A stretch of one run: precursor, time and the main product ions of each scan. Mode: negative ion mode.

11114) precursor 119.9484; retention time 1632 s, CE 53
61.9883 : 100%

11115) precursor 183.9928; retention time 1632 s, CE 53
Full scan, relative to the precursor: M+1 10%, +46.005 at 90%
57.9756 : 12%
68.9959 : 100%
69.9993 : 38%
81.0189 : 4%
91.9911 : 10%
112.9870 : 12%
113.9903 : 20%

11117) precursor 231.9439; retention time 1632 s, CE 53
61.9884 : 100%
99.9270 : 13%

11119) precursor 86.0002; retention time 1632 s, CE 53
57.4924 : 10%
59.3488 : 10%
62.7491 : 10%
64.3854 : 10%
80.3493 : 11%
86.0004 : 100%

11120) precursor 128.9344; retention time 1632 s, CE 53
50.8729 : 17%
84.9434 : 100%
86.7342 : 20%
112.2246 : 19%
114.0690 : 22%

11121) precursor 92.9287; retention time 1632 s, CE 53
53.3056 : 64%
65.0144 : 100%
81.8128 : 69%
82.6491 : 71%
92.9293 : 83%

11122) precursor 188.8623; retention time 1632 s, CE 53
61.9884 : 100%
109.9909 : 9%
124.8926 : 11%
141.8718 : 8%
142.8706 : 31%
160.8807 : 14%

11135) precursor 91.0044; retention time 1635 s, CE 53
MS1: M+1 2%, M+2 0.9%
51.6379 : 97%
68.6245 : 94%
86.3682 : 99%
87.2043 : 100%

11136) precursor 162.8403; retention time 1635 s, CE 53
53.9589 : 2%
59.4147 : 2%
61.9884 : 36%
102.5783 : 2%
162.8405 : 100%

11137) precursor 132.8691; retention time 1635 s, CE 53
64.0229 : 9%
68.9958 : 100%
71.0139 : 21%
78.1071 : 12%
91.9908 : 25%
112.9876 : 13%
115.0050 : 28%
132.8695 : 75%

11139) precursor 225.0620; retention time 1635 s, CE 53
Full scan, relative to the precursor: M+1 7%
61.9884 : 100%
87.9259 : 48%
101.8593 : 33%
104.9293 : 83%

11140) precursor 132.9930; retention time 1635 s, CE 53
68.9958 : 100%
71.0140 : 25%
81.0679 : 12%
91.9913 : 16%
115.0053 : 35%

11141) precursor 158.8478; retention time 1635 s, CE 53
50.8166 : 29%
69.5619 : 29%
69.5857 : 34%
135.5554 : 31%
158.8481 : 100%

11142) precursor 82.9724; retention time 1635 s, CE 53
65.5568 : 85%
75.5855 : 100%

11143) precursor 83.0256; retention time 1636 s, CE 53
67.1942 : 16%
83.0256 : 100%

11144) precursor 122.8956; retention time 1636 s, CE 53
50.0037 : 85%
67.0373 : 78%
72.0448 : 89%
115.9498 : 100%

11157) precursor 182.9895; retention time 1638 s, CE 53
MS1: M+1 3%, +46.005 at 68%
68.9959 : 100%
112.9871 : 28%

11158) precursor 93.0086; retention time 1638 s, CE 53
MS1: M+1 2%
56.9221 : 42%
65.0147 : 100%
93.0106 : 81%

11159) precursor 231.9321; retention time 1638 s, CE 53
61.9883 : 100%
91.9936 : 5%
99.9270 : 14%

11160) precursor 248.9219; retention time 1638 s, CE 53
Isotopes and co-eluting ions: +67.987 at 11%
61.9883 : 27%
62.0575 : 14%
91.9922 : 31%
92.9208 : 18%
95.9207 : 18%
99.9266 : 100%
115.9224 : 20%
136.0163 : 18%
239.0435 : 18%

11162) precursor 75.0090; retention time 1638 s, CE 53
52.1739 : 11%
52.6115 : 10%
55.7661 : 11%
75.0090 : 100%

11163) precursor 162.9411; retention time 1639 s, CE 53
51.0630 : 5%
52.9216 : 6%
61.9883 : 100%
91.9924 : 8%

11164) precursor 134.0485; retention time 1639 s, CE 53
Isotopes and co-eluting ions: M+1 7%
61.9813 : 20%
69.0398 : 23%
84.9659 : 22%
90.9641 : 20%
91.9927 : 25%
107.0379 : 62%
134.0487 : 100%

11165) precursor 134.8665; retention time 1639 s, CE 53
65.0115 : 6%
65.0144 : 36%
66.0098 : 17%
69.9136 : 7%
87.0578 : 7%
89.0252 : 9%
92.0263 : 100%
134.8669 : 60%

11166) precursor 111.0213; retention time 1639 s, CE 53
51.0231 : 46%
78.9596 : 100%
84.0329 : 39%
91.9915 : 43%
111.0218 : 61%

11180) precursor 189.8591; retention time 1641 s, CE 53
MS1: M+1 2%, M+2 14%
61.9884 : 100%
143.8665 : 64%
161.8771 : 47%
189.8591 : 6%

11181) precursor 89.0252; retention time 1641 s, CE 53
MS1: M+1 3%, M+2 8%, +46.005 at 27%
59.0587 : 3%
79.9387 : 4%
82.9637 : 4%
89.0251 : 100%

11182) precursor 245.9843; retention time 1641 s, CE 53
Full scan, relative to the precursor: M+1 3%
61.9883 : 100%

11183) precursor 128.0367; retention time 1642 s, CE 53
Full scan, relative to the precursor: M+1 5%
53.0615 : 7%
84.9708 : 8%
91.9926 : 10%
97.1078 : 7%
125.0059 : 8%
128.0366 : 100%

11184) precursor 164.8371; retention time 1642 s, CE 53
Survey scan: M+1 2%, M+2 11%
61.9884 : 8%
78.9597 : 10%
91.9911 : 17%
96.9608 : 11%
160.0038 : 7%
164.8374 : 100%

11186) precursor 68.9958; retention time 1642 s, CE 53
51.0080 : 87%
55.1378 : 85%
61.9416 : 100%

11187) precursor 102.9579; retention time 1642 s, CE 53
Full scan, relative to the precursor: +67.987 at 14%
51.5473 : 89%
52.7383 : 80%
56.5220 : 73%
58.1053 : 78%
63.7029 : 82%
68.2803 : 91%
72.6976 : 99%
76.8894 : 91%
77.2286 : 100%
80.0626 : 90%
80.5919 : 79%
84.3609 : 82%
94.1427 : 100%

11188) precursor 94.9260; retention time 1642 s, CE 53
55.1327 : 82%
66.9839 : 100%

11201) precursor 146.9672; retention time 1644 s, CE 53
61.9884 : 100%

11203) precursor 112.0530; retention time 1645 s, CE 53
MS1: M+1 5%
53.1455 : 11%
54.8664 : 13%
54.8689 : 13%
62.2742 : 14%
76.2587 : 13%
87.9067 : 12%
91.9901 : 41%
112.0531 : 100%

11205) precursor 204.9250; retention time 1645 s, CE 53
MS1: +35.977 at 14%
61.9883 : 100%
75.0169 : 5%
84.9081 : 5%
120.8716 : 5%
180.9466 : 5%

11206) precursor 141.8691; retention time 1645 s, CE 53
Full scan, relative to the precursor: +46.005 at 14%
53.3426 : 66%
58.8333 : 75%
66.4020 : 73%
87.7086 : 77%
115.8331 : 100%

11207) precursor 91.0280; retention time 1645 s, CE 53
52.4572 : 71%
55.9324 : 77%
61.9082 : 95%
67.5361 : 83%
87.5935 : 100%

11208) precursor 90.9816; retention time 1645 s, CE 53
52.6172 : 100%

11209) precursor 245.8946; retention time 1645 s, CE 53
61.9884 : 100%

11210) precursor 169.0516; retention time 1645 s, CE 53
56.0145 : 50%
61.9883 : 100%
91.9926 : 63%
118.0600 : 45%
122.8957 : 79%
153.8136 : 49%
158.0821 : 47%

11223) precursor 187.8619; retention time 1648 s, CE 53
61.9884 : 100%
141.8696 : 59%
159.8802 : 39%
187.8621 : 5%

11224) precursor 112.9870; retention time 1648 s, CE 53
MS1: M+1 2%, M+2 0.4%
68.9959 : 100%

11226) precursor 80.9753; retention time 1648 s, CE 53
51.5440 : 91%
54.8705 : 89%
67.6305 : 100%
79.3370 : 87%

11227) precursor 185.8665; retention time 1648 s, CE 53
57.9758 : 12%
61.9883 : 100%
91.9908 : 10%
137.1629 : 11%
139.8742 : 82%
157.8845 : 36%

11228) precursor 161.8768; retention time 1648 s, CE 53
115.0579 : 28%
143.8667 : 97%
161.8772 : 100%

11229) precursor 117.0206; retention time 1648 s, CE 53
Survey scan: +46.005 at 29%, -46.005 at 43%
53.9137 : 12%
73.0297 : 100%
99.9270 : 60%
117.0207 : 22%

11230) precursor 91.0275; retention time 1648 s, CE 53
86.7341 : 100%

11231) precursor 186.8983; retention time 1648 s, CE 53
50.6700 : 4%
61.9883 : 100%
63.5421 : 5%
69.1557 : 6%
91.9911 : 13%
93.7094 : 6%
104.3158 : 5%
111.4494 : 6%
122.8959 : 24%
144.7122 : 6%
171.4353 : 6%

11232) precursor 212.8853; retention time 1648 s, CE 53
61.9885 : 74%
64.8955 : 17%
91.9919 : 38%
120.9004 : 100%
138.9893 : 16%
184.9032 : 18%

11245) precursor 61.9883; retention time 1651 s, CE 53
61.9884 : 100%

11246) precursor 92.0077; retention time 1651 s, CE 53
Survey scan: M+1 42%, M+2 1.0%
55.0301 : 73%
56.6423 : 78%
88.9299 : 100%

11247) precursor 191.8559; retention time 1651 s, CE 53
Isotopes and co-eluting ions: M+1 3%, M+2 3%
53.9324 : 4%
53.9351 : 4%
61.9884 : 100%
74.0500 : 4%
119.0419 : 5%
145.8633 : 46%
163.8742 : 28%
191.8561 : 7%

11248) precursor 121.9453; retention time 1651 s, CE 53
61.9883 : 100%
91.9924 : 6%

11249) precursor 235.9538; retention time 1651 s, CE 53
59.7577 : 5%
60.7026 : 5%
61.9884 : 100%
69.3196 : 5%
91.9901 : 16%
95.5086 : 5%
128.6080 : 6%

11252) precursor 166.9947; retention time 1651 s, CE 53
68.9959 : 100%
69.0584 : 32%
91.9909 : 44%
125.9427 : 44%
128.0151 : 37%

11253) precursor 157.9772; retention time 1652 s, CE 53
57.9756 : 13%
61.9883 : 100%
91.9613 : 8%
112.0527 : 11%
147.1215 : 8%
147.1334 : 8%

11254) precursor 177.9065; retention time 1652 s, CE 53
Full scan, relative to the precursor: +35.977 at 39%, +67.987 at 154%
57.9458 : 14%
61.9885 : 100%
62.9717 : 13%
91.9909 : 25%
92.9286 : 14%

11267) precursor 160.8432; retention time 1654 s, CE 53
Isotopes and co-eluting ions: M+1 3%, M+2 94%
82.0409 : 2%
95.8973 : 3%
123.9890 : 3%
160.8433 : 100%

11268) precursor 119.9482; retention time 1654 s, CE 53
61.9883 : 100%

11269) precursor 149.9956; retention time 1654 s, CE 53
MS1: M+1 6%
56.7864 : 43%
59.8820 : 41%
79.5135 : 48%
80.6345 : 43%
86.7508 : 49%
103.3627 : 47%
106.0056 : 75%
117.1649 : 55%
118.7638 : 51%
136.8585 : 53%
149.9956 : 100%

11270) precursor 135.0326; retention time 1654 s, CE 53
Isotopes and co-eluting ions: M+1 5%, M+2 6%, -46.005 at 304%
65.0145 : 46%
66.0099 : 14%
89.0253 : 12%
91.9907 : 16%
92.0263 : 100%
135.0326 : 63%

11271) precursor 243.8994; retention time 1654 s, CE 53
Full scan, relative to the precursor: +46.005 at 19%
61.9884 : 100%
81.2030 : 4%
91.9912 : 6%

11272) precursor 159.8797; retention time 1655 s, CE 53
61.9883 : 93%
91.9896 : 17%
141.8694 : 100%
159.8804 : 73%

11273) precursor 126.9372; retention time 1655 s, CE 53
70.9501 : 11%
82.9465 : 100%
122.8754 : 14%

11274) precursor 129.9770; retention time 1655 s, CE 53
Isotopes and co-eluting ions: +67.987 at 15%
61.9884 : 100%
91.9922 : 4%

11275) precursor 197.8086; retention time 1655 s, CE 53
61.9884 : 100%
68.9958 : 13%
91.9912 : 29%
129.9882 : 11%
162.8401 : 23%

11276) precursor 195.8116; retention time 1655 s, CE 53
61.9884 : 35%
90.9879 : 31%
91.9909 : 66%
99.0223 : 37%
130.0433 : 31%
160.8435 : 100%

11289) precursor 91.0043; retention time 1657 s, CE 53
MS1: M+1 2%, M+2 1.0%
51.1969 : 93%
52.1962 : 83%
63.2863 : 95%
79.9683 : 100%
88.7128 : 96%

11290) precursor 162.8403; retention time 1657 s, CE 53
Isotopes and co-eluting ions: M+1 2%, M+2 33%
54.0832 : 2%
61.9884 : 47%
91.9920 : 5%
160.8129 : 3%
162.8404 : 100%

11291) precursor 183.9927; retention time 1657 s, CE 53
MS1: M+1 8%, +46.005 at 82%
57.9758 : 6%
68.9958 : 100%
69.9992 : 43%
112.9870 : 8%
113.9904 : 20%

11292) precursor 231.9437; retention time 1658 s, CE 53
61.9884 : 100%
99.9267 : 12%

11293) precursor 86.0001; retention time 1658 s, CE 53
77.9763 : 10%
86.0001 : 100%

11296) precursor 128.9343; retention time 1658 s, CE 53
51.4151 : 16%
53.1716 : 13%
53.8035 : 14%
64.5543 : 16%
84.9435 : 100%

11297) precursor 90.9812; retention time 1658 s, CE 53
51.5879 : 100%
59.1137 : 93%
67.1441 : 82%
70.8669 : 78%
86.7453 : 99%
88.3433 : 94%

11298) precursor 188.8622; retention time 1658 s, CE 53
61.9883 : 100%
85.0418 : 13%
139.0732 : 13%
142.8698 : 34%

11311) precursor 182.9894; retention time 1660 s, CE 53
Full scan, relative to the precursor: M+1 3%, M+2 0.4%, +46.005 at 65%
68.9958 : 100%
112.9872 : 26%

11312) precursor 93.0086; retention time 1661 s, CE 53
65.0146 : 78%
86.8866 : 37%
93.0105 : 100%

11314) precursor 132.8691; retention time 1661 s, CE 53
60.9002 : 9%
68.9960 : 100%
71.0139 : 21%
115.0052 : 29%
120.9104 : 10%
132.8691 : 81%

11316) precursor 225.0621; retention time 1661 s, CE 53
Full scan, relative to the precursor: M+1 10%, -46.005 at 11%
61.9886 : 100%
104.9295 : 57%
123.0340 : 37%
161.0322 : 41%
181.1084 : 30%

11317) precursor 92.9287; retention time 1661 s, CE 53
64.0067 : 51%
65.0146 : 100%
79.8888 : 46%
92.9289 : 80%

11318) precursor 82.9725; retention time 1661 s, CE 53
56.4870 : 100%

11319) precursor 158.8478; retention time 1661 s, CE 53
60.9616 : 31%
90.0798 : 36%
90.8655 : 32%
91.9909 : 53%
158.8483 : 100%

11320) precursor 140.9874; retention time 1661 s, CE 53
57.7321 : 62%
59.6526 : 62%
84.5200 : 71%
90.3807 : 76%
91.9924 : 100%
106.3041 : 82%

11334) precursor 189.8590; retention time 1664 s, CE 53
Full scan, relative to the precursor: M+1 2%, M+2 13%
61.9884 : 100%
143.8664 : 67%
161.8771 : 47%
189.8592 : 6%

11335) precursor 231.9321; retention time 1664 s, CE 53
61.9883 : 100%
91.9917 : 7%
99.9269 : 12%

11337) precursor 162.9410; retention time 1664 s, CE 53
61.9883 : 100%
64.5680 : 5%
69.2503 : 5%
75.2841 : 4%
91.9939 : 5%
98.4925 : 5%

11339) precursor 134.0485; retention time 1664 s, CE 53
66.9551 : 19%
92.0266 : 27%
107.0381 : 37%
134.0483 : 100%

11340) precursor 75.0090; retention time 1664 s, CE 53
51.3563 : 13%
64.9384 : 14%
65.4284 : 15%
75.0091 : 100%

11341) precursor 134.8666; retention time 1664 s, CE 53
65.0146 : 44%
66.0100 : 14%
70.0367 : 7%
92.0262 : 100%
92.9499 : 8%
134.8671 : 80%

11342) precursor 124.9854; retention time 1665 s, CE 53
61.9883 : 100%
84.8697 : 6%
91.9910 : 7%
95.9062 : 6%

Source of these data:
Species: Mus musculus
Mass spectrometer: Thermo Q Exactive Orbitrap
Run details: time: 4 h after injection; treatment: intracerebroventricular leptin; dose: 3 µg per mouse; material: duodenum intestinal content; chromatography: HILIC; Merck SeQuant ZIC-HILIC (150 x 2.1 mm, 5 µm); sample source: Intestinal content
Study: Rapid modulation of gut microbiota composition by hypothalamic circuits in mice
